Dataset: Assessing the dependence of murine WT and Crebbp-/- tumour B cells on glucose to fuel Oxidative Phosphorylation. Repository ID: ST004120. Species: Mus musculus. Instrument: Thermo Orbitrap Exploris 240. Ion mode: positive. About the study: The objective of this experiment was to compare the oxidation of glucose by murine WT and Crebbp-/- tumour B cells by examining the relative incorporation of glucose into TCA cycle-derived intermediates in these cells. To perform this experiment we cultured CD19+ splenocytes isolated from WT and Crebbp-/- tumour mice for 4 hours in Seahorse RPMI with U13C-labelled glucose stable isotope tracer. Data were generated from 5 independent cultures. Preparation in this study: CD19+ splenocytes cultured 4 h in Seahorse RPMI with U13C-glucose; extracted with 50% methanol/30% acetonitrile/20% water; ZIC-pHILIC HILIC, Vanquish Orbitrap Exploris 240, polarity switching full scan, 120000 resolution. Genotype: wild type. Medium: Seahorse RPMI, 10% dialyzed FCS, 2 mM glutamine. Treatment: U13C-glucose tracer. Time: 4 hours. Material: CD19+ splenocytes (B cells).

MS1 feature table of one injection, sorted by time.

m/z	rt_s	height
297.243	144	1.0e5
269.247	144	7.0e4
283.263	144	4.5e4
193.159	144	4.4e4
269.211	145	1.3e5
211.169	145	7.7e4
267.195	145	6.2e4
253.180	145	6.2e4
239.201	145	6.1e4
272.222	145	6.0e4
333.189	145	4.2e4
257.175	145	4.2e4
229.180	145	4.1e4
276.196	146	2.5e5
151.123	146	1.8e5
241.180	146	1.2e5
104.107	146	9.3e4
237.185	146	6.2e4
558.161	146	4.6e4
264.159	146	4.5e4
185.154	146	4.0e4
227.200	147	7.7e4
242.158	147	4.9e4
137.107	148	4.5e5
300.290	148	2.4e5
343.154	148	1.5e5
315.123	148	9.8e4
282.279	148	6.3e4
540.447	148	4.7e4
684.229	148	4.3e4
99.055	149	1.6e5
360.181	149	9.6e4
161.103	149	6.4e4
406.222	149	6.2e4
394.046	149	5.7e4
103.087	150	8.3e5
101.071	150	7.4e5
74.060	150	4.5e5
119.082	150	2.2e5
140.082	150	1.1e5
